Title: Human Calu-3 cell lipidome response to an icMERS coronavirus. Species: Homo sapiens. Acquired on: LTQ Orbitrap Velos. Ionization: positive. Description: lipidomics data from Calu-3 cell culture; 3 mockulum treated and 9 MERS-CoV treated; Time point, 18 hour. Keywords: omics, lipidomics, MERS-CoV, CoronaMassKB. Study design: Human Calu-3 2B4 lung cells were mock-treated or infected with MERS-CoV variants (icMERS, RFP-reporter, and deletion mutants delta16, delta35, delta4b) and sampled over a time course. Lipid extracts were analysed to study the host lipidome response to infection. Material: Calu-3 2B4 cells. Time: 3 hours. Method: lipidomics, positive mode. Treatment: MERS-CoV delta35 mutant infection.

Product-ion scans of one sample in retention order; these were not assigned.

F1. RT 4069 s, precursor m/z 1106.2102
# m/z;相対強度
296.331;6
297.334;4
535.601;2
552.608;58
553.611;100
554.613;45
555.615;5

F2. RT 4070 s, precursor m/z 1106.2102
# m/z;相対強度
553.022;99
553.792;100
554.610;38

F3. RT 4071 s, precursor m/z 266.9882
# m/z;相対強度
123.073;13
169.100;30
192.913;16
207.110;15
209.188;12
231.188;14
239.215;12
248.217;27
249.145;100
250.067;12

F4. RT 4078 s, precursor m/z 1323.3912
# m/z;相対強度
163.060;5
207.069;7
221.084;3
223.063;9
225.043;4
237.079;100
238.079;19
239.075;11
281.051;3
311.097;5

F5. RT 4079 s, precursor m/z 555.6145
# m/z;相対強度
296.331;23
297.334;55
298.338;35
299.341;3
300.326;3
301.329;6
302.332;4
536.604;34
537.607;7
555.616;100

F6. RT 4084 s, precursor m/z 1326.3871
# m/z;相対強度
163.060;5
223.063;7
225.044;4
237.079;100
238.079;32
239.076;26
240.077;5
311.092;5
478.252;4
1293.297;4

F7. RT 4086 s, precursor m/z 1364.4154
# m/z;相対強度
738.728;70
1037.062;46
1133.943;43
1277.745;44
1280.960;53
1286.929;52
1305.311;58
1307.940;67
1329.480;88
1347.322;100

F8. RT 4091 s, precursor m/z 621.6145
# m/z;相対強度
183.130;42
225.214;43
239.173;62
297.274;74
309.329;70
347.401;91
365.345;100
379.408;41
407.428;45
435.479;43

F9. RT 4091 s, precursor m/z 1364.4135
# m/z;相対強度
755.597;16
812.900;14
1064.070;20
1279.660;16
1304.095;37
1305.377;29
1306.622;34
1318.367;16
1346.436;100
1347.406;52

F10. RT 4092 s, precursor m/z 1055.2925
# m/z;相対強度
149.045;66
221.084;100
225.043;45
281.051;97
299.061;48
341.017;58
355.069;93
356.070;43
357.067;37
359.028;34

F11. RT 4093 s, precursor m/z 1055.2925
# m/z;相対強度
149.045;56
221.084;100
225.043;43
281.051;90
299.061;44
341.017;61
355.069;92
356.070;50
359.028;35
415.036;28

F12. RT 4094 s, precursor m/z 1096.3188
# m/z;相対強度
633.729;20
853.018;21
950.209;25
1009.052;25
1035.342;25
1036.145;31
1037.294;30
1038.146;29
1079.298;100
1080.115;88

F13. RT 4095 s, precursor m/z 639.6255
# m/z;相対強度
173.033;12
201.002;34
283.215;8
313.208;16
433.200;11
579.420;8
583.265;16
604.179;7
621.594;100
622.544;44

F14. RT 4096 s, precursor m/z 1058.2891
# m/z;相対強度
149.045;79
221.084;100
225.043;47
281.051;77
283.048;45
299.061;45
341.017;47
355.069;71
356.070;54
357.067;74

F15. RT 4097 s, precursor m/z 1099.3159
# m/z;相対強度
426.085;24
635.633;33
1008.163;25
1036.839;34
1040.016;28
1040.861;37
1063.482;30
1081.174;100
1082.013;56
1090.610;26

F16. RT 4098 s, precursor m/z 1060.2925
# m/z;相対強度
147.065;38
149.045;100
221.084;84
222.085;35
223.081;44
225.042;53
281.051;70
282.051;52
283.048;74
343.014;47

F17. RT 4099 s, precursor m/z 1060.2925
# m/z;相対強度
283.007;38
355.063;50
356.069;53
357.063;100
358.062;59
359.061;43
431.125;40
505.143;30
506.152;28
507.132;31

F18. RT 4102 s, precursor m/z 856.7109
# m/z;相対強度
183.971;100
592.592;2
796.652;3
797.682;2
837.919;2
838.820;4

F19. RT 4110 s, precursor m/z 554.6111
# m/z;相対強度
296.429;25
297.413;30
535.753;100

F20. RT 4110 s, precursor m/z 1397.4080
# m/z;相対強度
149.045;3
163.060;4
207.031;3
207.068;8
223.064;10
225.042;3
237.079;100
238.080;18
281.050;3
311.097;5

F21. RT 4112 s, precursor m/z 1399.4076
# m/z;相対強度
149.044;4
163.060;5
207.068;9
221.084;3
223.064;9
225.043;3
237.079;100
238.080;28
239.075;16
311.098;6

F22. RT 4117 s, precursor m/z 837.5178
# m/z;相対強度
340.005;13
445.514;61
462.062;2
463.508;100
777.606;2
778.699;10
819.112;3
820.451;13

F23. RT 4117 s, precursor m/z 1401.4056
# m/z;相対強度
163.060;5
207.067;9
223.063;11
237.079;100
238.079;36
239.076;39
240.078;6
311.095;5
568.053;5
1215.079;5

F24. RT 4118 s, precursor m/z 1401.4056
# m/z;相対強度
1129.394;2
1130.347;4
1350.726;4
1352.300;100

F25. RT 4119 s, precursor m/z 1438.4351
# m/z;相対強度
589.434;41
837.636;85
849.568;93
851.522;39
863.547;69
864.634;38
877.700;100
1421.247;65
1422.215;68
1438.437;45

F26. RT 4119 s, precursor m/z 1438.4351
# m/z;相対強度
835.548;45
837.659;22
849.561;100
850.438;21
863.459;77
864.546;27
875.387;55
1378.308;25
1420.325;35
1421.257;24

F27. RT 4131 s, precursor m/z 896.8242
# m/z;相対強度
95.085;5
109.101;5
146.982;16
184.073;100
207.998;19
548.475;6
549.480;5
689.643;7
691.648;5
713.634;9

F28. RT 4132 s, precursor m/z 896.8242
# m/z;相対強度
479.556;19
548.576;19
599.554;26
625.609;23
811.683;22
836.598;16
837.716;58
838.864;18
878.817;38
879.798;100

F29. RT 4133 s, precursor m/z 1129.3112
# m/z;相対強度
149.045;56
221.084;100
225.043;47
281.051;71
299.061;45
341.017;61
342.018;27
355.070;78
356.070;30
359.029;35

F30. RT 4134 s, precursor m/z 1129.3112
# m/z;相対強度
149.045;60
221.084;100
225.043;47
281.051;78
299.061;42
341.017;71
342.018;30
355.069;83
356.070;36
359.028;40

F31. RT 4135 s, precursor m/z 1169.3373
# m/z;相対強度
532.417;79
934.836;69
1048.132;51
1096.345;72
1108.353;54
1110.172;65
1118.474;60
1127.212;61
1152.483;100
1153.406;80

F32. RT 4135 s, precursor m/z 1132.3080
# m/z;相対強度
147.065;41
149.045;100
221.084;85
225.043;65
281.051;73
283.048;43
285.009;42
299.061;42
341.017;49
343.015;38

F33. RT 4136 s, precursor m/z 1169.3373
# m/z;相対強度
560.541;58
561.569;30
562.615;25
951.982;26
1107.206;50
1109.174;50
1133.191;20
1151.202;100
1152.079;42
1160.790;20

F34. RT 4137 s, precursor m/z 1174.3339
# m/z;相対強度
856.511;22
920.390;15
921.894;15
1089.472;19
1113.991;26
1142.942;15
1156.129;100
1157.099;46
1158.110;22
1165.729;21

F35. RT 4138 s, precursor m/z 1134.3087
# m/z;相対強度
149.045;88
221.084;100
223.081;65
225.043;48
281.051;61
283.048;63
341.017;43
343.015;65
355.070;45
357.067;77

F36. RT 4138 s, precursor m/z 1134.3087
# m/z;相対強度
355.084;51
356.082;56
357.088;100
358.105;47
359.077;38
429.115;42
430.162;52
431.130;98
432.135;72
433.138;59

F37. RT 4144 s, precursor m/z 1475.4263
# m/z;相対強度
853.635;10
854.587;9
871.620;9
872.585;16
873.625;15
875.638;12
899.645;14
900.693;15
1425.797;44
1426.466;100

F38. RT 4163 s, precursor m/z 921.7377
# m/z;相対強度
311.252;9
575.610;90
576.576;100
577.231;4
621.616;10
622.606;14
649.629;9
650.610;16
903.930;10
904.846;43

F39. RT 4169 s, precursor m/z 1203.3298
# m/z;相対強度
147.065;33
149.045;69
207.033;35
221.084;100
225.042;56
281.051;88
299.061;45
341.017;73
355.069;59
359.028;41

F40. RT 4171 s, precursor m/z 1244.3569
# m/z;相対強度
605.621;37
609.845;35
659.632;57
1116.202;55
1158.741;36
1183.142;42
1187.287;61
1202.228;54
1209.871;38
1227.242;100

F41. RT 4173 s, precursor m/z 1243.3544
# m/z;相対強度
616.520;31
662.706;41
754.034;30
1013.875;29
1182.045;47
1184.111;42
1187.520;35
1188.845;73
1226.335;50
1227.119;100

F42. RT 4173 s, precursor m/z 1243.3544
# m/z;相対強度
616.793;45
837.568;42
1071.058;48
1141.484;50
1169.233;59
1183.605;96
1185.187;48
1219.582;74
1225.362;100
1226.284;56

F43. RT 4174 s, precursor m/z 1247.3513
# m/z;相対強度
298.986;33
611.888;32
664.695;42
801.044;27
988.100;32
1069.462;31
1155.839;39
1159.051;42
1229.404;100
1230.238;90

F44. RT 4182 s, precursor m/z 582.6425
# m/z;相対強度
296.528;7
297.552;8
324.581;7
325.582;10
353.577;6
563.871;100

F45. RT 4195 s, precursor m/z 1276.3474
# m/z;相対強度
149.045;72
207.032;29
221.084;100
225.043;57
281.051;99
285.009;40
299.061;58
341.017;75
355.069;77
359.028;37

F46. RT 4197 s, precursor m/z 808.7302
# m/z;相対強度
495.510;7
509.531;79
521.552;19
523.533;37
535.581;87
537.525;71
549.555;86
563.550;100
577.548;26
791.685;21

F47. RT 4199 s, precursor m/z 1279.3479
# m/z;相対強度
281.001;51
340.996;37
355.060;100
356.062;66
357.044;48
429.086;83
430.089;62
431.078;50
503.155;40
504.117;39

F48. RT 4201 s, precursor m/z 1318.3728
# m/z;相対強度
1049.082;37
1055.890;48
1077.638;51
1216.178;48
1258.893;36
1259.882;67
1260.976;45
1283.413;67
1301.193;95
1302.318;100

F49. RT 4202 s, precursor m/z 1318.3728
# m/z;相対強度
783.777;67
1005.076;70
1230.491;63
1242.506;73
1260.949;95
1283.368;83
1300.306;87
1301.282;100
1309.331;66
1314.930;84

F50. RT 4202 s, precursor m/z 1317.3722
# m/z;相対強度
709.703;15
740.483;19
928.945;25
999.207;13
1177.181;13
1259.876;22
1272.291;17
1282.328;21
1299.198;100
1300.120;69

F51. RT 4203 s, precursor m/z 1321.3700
# m/z;相対強度
648.934;12
710.703;14
731.020;11
865.049;12
1001.996;14
1059.358;13
1141.542;13
1277.264;16
1303.217;100
1304.306;35

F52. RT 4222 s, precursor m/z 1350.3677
# m/z;相対強度
149.045;64
207.032;32
221.084;100
225.043;57
281.051;95
285.009;38
299.061;49
341.017;72
355.069;63
359.029;36

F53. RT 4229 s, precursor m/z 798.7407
# m/z;相対強度
495.602;3
496.552;8
497.549;7
523.569;32
524.574;97
525.559;100
551.582;14
552.611;52
553.577;63
581.624;3

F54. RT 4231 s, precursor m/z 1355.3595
# m/z;相対強度
341.140;32
355.104;84
356.092;67
357.106;83
429.159;100
430.102;79
431.240;99
432.177;60
505.130;34
506.259;36

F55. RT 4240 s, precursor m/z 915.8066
# m/z;相対強度
565.576;7
566.565;8
587.620;10
641.618;7
645.492;13
659.606;11
896.935;8
897.850;35
898.800;43
915.804;100

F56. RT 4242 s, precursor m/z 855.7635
# m/z;相対強度
509.558;38
510.532;58
572.560;54
573.540;43
597.590;35
598.572;100
599.573;82
600.548;43
601.565;40
838.805;37

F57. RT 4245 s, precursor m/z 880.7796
# m/z;相対強度
597.649;42
598.634;100
599.641;67
600.641;53
601.617;23
623.639;24
624.654;74
625.642;48
626.652;30
822.789;26

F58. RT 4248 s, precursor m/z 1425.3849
# m/z;相対強度
147.066;34
149.045;89
207.032;51
221.084;83
225.043;90
266.999;46
281.050;100
285.009;47
299.061;52
341.017;62

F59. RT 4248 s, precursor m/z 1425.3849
# m/z;相対強度
149.045;69
207.032;32
221.084;100
225.043;66
281.051;96
285.009;35
299.061;57
341.017;80
355.069;61
359.028;45

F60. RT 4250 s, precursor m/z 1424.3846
# m/z;相対強度
324.983;18
326.952;7
340.996;37
355.063;78
358.977;4
369.102;7
415.021;8
429.105;100
503.084;48
577.113;4

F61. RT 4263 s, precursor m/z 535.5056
# m/z;相対強度
135.002;20
225.132;24
237.118;27
263.236;21
281.156;56
289.242;32
295.279;25
307.258;62
481.529;100
517.424;69

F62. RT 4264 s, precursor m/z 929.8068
# m/z;相対強度
578.595;16
579.596;26
580.589;15
601.567;26
629.607;17
645.534;31
656.636;16
673.599;22
912.017;24
912.867;100

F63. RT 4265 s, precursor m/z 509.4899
# m/z;相対強度
225.141;14
263.212;9
269.233;10
281.157;24
449.276;9
450.990;95
452.001;15
454.483;9
491.059;100
492.287;22

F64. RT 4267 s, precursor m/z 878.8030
# m/z;相対強度
95.085;5
109.101;4
265.252;9
266.256;7
577.518;28
578.522;94
579.525;100
603.534;10
604.538;40
605.540;51

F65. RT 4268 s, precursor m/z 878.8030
# m/z;相対強度
550.661;3
577.820;34
578.758;100
579.644;68
603.710;12
604.699;38
605.642;33
860.910;8
861.917;19

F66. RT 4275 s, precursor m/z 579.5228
# m/z;相対強度
239.278;56
240.259;41
247.273;23
248.271;23
265.288;99
266.282;100
313.344;15
314.347;18
322.342;23
504.615;20

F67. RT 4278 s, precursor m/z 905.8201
# m/z;相対強度
577.605;2
601.589;3
603.676;12
604.651;54
605.644;100
606.609;73
621.520;4
649.645;4
887.895;3
888.860;29

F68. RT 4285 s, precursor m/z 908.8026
# m/z;相対強度
563.663;59
564.656;88
610.649;14
624.649;10
625.634;52
626.634;100
627.637;37
651.661;11
652.655;27
892.912;59

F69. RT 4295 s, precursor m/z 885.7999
# m/z;相対強度
537.601;26
538.598;39
601.599;22
603.605;9
611.639;10
612.635;21
626.599;8
629.634;17
867.849;26
868.845;100

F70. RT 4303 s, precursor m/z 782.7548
# m/z;相対強度
111.117;5
146.982;37
184.073;100
234.134;5
509.451;9
523.467;12
537.487;7
577.523;17
599.494;19
678.941;5

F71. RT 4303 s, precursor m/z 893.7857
# m/z;相対強度
313.273;17
563.641;100
592.649;14
593.627;18
594.624;11
611.623;46
637.740;8
651.624;25
653.635;15
875.875;11

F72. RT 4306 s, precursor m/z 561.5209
# m/z;相対強度
123.041;12
135.063;18
137.073;12
149.104;16
163.117;15
205.199;12
289.316;44
295.287;12
307.344;100
543.632;29

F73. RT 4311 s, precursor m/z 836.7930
# m/z;相対強度
537.566;67
549.554;23
551.568;30
562.585;24
563.559;100
565.580;47
577.691;25
591.660;22
818.609;22
819.773;59

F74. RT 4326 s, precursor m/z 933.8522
# m/z;相対強度
604.659;38
605.661;59
606.651;49
607.638;20
608.661;15
631.677;36
632.681;75
633.684;100
634.684;75
916.955;75

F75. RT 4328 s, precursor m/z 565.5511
# m/z;相対強度
127.018;32
169.084;34
183.175;29
225.178;34
239.248;34
253.301;37
263.317;32
281.241;100
309.360;86
547.584;47

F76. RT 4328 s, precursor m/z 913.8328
# m/z;相対強度
563.681;22
564.653;32
566.688;11
567.666;15
614.679;13
629.658;23
631.683;16
657.696;12
896.019;18
896.922;100

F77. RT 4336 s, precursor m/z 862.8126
# m/z;相対強度
563.603;100
577.623;36
578.600;8
579.592;8
589.619;100
603.599;8
604.629;18
605.627;22
845.030;12
845.883;52

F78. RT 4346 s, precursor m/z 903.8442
# m/z;相対強度
578.615;4
601.689;4
602.753;11
603.635;45
604.633;100
605.657;4
630.730;4
868.959;4
885.919;7
886.959;29

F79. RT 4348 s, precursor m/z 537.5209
# m/z;相対強度
99.113;12
127.086;21
141.143;20
155.195;27
169.042;21
225.218;35
239.197;20
263.329;32
281.251;100
297.311;48

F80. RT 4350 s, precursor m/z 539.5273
# m/z;相対強度
226.213;5
281.208;8
282.310;12
283.307;6
300.284;87
301.305;100
338.364;15
339.411;9
521.388;11
522.311;6

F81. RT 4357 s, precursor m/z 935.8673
# m/z;相対強度
579.634;33
605.670;47
606.674;55
607.676;65
608.645;44
633.687;71
634.697;92
635.697;100
636.689;73
918.952;50

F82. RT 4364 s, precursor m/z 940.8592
# m/z;相対強度
95.085;69
109.101;100
123.116;53
302.919;49
633.587;67
634.586;84
635.593;68
655.555;93
656.561;59
657.568;75

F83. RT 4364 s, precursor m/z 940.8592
# m/z;相対強度
563.623;6
591.632;37
593.661;10
594.654;29
595.650;25
639.689;5
641.619;13
655.627;8
667.692;6
923.843;100

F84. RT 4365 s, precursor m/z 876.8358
# m/z;相対強度
549.583;3
563.587;5
575.617;6
577.598;100
579.612;2
589.662;2
591.674;4
603.612;49
605.639;5
859.868;17

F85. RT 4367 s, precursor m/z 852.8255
# m/z;相対強度
184.073;40
400.997;18
551.502;42
552.506;22
553.509;27
577.521;14
578.521;47
579.529;100
676.946;32
793.605;17

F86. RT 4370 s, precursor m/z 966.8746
# m/z;相対強度
95.085;100
97.101;77
105.070;65
109.101;53
111.116;67
135.116;37
619.594;50
653.546;41
680.568;42
912.786;37

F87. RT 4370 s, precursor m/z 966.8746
# m/z;相対強度
591.710;5
611.680;5
617.692;7
619.717;45
620.745;24
621.745;24
639.706;6
667.734;8
693.743;7
949.944;100

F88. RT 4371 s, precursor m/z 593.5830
# m/z;相対強度
169.156;21
253.274;23
281.200;31
309.300;88
325.324;23
337.324;34
533.397;32
575.480;100
576.435;30
584.859;25

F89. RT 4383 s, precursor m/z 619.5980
# m/z;相対強度
135.105;13
289.274;14
308.321;18
318.365;13
335.369;25
336.386;25
337.373;16
345.404;59
363.399;100
601.677;28

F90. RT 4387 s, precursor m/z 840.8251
# m/z;相対強度
553.717;12
565.805;22
566.713;31
567.685;38
780.786;21
781.815;22
782.918;12
805.936;12
822.921;100
823.768;33

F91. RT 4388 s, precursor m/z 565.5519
# m/z;相対強度
127.026;37
141.161;52
155.139;77
169.197;65
183.139;61
211.175;38
239.273;37
281.299;80
291.271;100
297.358;97

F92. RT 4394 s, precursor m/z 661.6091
# m/z;相対強度
265.185;65
321.298;47
323.314;17
331.396;19
349.331;100
377.350;17
397.350;22
405.372;39
587.630;30
643.554;23

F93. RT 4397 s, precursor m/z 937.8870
# m/z;相対強度
551.543;43
579.605;67
580.603;43
607.661;78
635.680;75
636.688;98
637.679;100
638.676;80
663.692;88
664.695;82

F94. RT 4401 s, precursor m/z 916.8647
# m/z;相対強度
565.571;66
577.509;43
593.700;34
603.544;30
631.594;36
643.618;66
659.609;72
899.177;30
899.875;100
916.856;51

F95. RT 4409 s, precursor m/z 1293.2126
# m/z;相対強度
1041.816;13
1042.881;16
1206.472;8
1232.393;12
1234.129;26
1258.176;14
1259.288;10
1275.481;8
1276.355;100
1277.271;17

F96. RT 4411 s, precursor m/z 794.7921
# m/z;相対強度
325.318;35
353.351;67
381.394;41
409.442;28
423.443;32
451.506;66
465.504;26
479.541;100
493.529;24
507.569;57

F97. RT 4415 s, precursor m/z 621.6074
# m/z;相対強度
281.262;20
282.255;14
345.413;21
346.359;51
363.350;51
364.381;100
365.377;29
374.442;20
391.386;23
392.383;37

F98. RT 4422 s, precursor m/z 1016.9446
# m/z;相対強度
604.681;49
605.645;39
632.684;19
633.675;19
688.774;20
689.729;22
715.797;30
716.785;76
717.750;100
1000.018;59

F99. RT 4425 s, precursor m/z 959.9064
# m/z;相対強度
604.693;12
632.716;14
659.757;37
660.716;100
674.753;19
686.823;12
688.794;13
941.342;13
942.123;33
942.973;88

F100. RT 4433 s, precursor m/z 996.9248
# m/z;相対強度
95.020;60
132.177;69
301.830;60
527.787;55
573.803;64
601.143;63
692.288;72
737.520;60
745.508;100
753.706;64
